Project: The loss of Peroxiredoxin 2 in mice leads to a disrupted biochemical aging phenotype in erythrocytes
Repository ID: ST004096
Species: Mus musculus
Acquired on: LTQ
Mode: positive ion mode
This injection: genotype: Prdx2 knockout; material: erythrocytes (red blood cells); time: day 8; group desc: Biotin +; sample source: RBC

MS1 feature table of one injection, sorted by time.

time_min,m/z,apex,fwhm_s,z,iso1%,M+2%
5.32,222.2,1.9e4,2,-,-,-
5.32,585.2,1.7e4,3,-,-,-
5.33,390.4,5.6e4,11,-,-,-
5.33,244.1,5.5e4,9,-,-,-
5.33,702.3,4.6e4,8,-,-,-
5.33,734.5,4.2e4,8,-,-,-
5.33,547.4,3.9e4,6,-,-,-
5.33,574.4,3.2e4,2,-,-,-
5.33,898.8,2.7e4,2,-,-,-
5.33,228.3,2.6e4,21,-,-,-
5.33,492.1,2.5e4,4,-,-,-
5.33,710.5,2.2e4,3,-,-,-
5.33,158.3,2.2e4,13,-,-,-
5.33,886.7,2.1e4,7,-,-,-
5.33,667.6,2.0e4,2,-,-,-
5.33,476.2,5.4e4,6,-,-,-
5.33,171.2,5.0e4,24,-,-,-
5.33,727.2,4.4e4,4,-,-,-
5.33,703.4,4.2e4,5,-,-,-
5.33,863.5,4.1e4,1,-,-,-
5.33,195.1,3.6e4,7,-,-,-
5.33,773.4,2.8e4,4,-,-,-
5.33,575.3,2.8e4,6,-,-,-
5.33,740.4,2.6e4,2,-,-,-
5.33,640.5,2.2e4,3,-,-,-
5.33,509.4,2.2e4,2,-,-,-
5.33,660.4,2.1e4,5,-,-,-
5.34,836.3,5.0e4,4,-,-,-
5.34,378.3,4.7e4,7,-,-,-
5.34,269.2,4.6e4,8,-,-,-
5.34,797.7,4.3e4,5,-,-,-
5.34,815.4,3.4e4,1,-,-,-
5.34,453.1,3.3e4,4,-,-,-
5.34,762.2,2.8e4,6,-,-,-
5.34,761.3,2.2e4,3,-,-,-
5.34,753.5,2.2e4,4,-,-,-
5.34,903.6,2.1e4,5,-,-,-
5.35,426.2,8.1e4,11,-,-,-
5.35,756.6,7.8e4,2,1,54,-
5.35,810.5,7.8e4,4,-,-,-
5.35,824.6,7.3e4,2,-,-,-
5.35,292.1,6.0e4,3,-,-,-
5.35,506.2,5.1e4,4,-,-,-
5.35,393.2,4.9e4,12,-,-,-
5.35,822.3,4.6e4,2,1,58,-
5.35,758.8,4.6e4,2,-,-,-
5.35,337.4,3.6e4,4,-,-,-
5.35,767.5,3.5e4,2,-,-,-
5.35,803.9,3.4e4,3,-,-,-
5.35,346.3,3.4e4,2,-,-,-
5.35,809.3,3.4e4,4,-,-,-
5.35,666.6,3.2e4,7,-,-,-
5.35,816.4,3.1e4,1,-,-,-
5.35,820.1,3.1e4,6,-,-,-
5.35,713.0,3.0e4,4,-,-,-
5.35,510.4,2.4e4,4,-,-,-
5.35,717.5,2.3e4,6,-,-,-
5.35,699.4,2.3e4,3,-,-,-
5.35,467.5,2.1e4,3,-,-,-
5.35,606.7,1.7e4,2,-,-,-
5.35,554.7,1.7e4,2,-,-,-
5.35,579.3,1.2e4,4,-,-,-
5.35,291.2,7.4e4,3,-,-,-
5.35,129.1,5.2e4,10,-,-,-
5.35,786.5,4.6e4,5,1,60,-
5.35,206.2,4.0e4,21,-,-,-
5.35,349.3,3.6e4,5,-,-,-
5.35,523.0,3.4e4,4,-,-,-
5.35,876.4,3.2e4,9,-,-,-
5.35,781.5,3.0e4,10,-,-,-
5.35,867.0,2.5e4,2,-,-,-
5.35,572.3,2.3e4,4,-,-,-
5.35,704.5,2.2e4,10,-,-,-
5.35,662.5,2.0e4,3,-,-,-
5.35,649.6,2.0e4,3,-,-,-
5.35,838.1,2.0e4,3,-,-,-
5.35,237.2,1.9e4,10,-,-,-
5.35,652.2,1.8e4,4,-,-,-
5.35,641.8,1.6e4,3,-,-,-
5.35,819.4,1.6e4,3,-,-,-
5.36,462.2,5.0e4,2,-,-,-
5.36,795.6,4.0e4,6,-,-,-
5.36,289.3,3.8e4,5,-,-,-
5.36,194.4,2.0e4,2,-,-,-
5.36,846.3,1.9e4,4,-,-,-
5.36,143.1,1.9e4,12,-,-,-
5.36,611.8,1.8e4,3,-,-,-
5.36,605.4,1.7e4,8,-,-,-
5.37,300.2,7.2e4,8,-,-,-
5.37,668.7,4.0e4,3,1,44,-
5.37,739.8,3.2e4,1,-,-,-
5.37,646.3,2.8e4,4,-,-,-
5.37,771.5,2.4e4,4,-,-,-
5.37,680.5,2.1e4,6,-,-,-
5.37,651.3,1.9e4,2,-,-,-
5.37,708.5,1.7e4,4,-,-,-
5.37,192.2,1.5e4,4,-,-,-
5.37,379.3,7.6e4,3,-,-,-
5.37,124.2,3.3e4,25,-,-,-
5.37,738.3,3.1e4,3,-,-,-
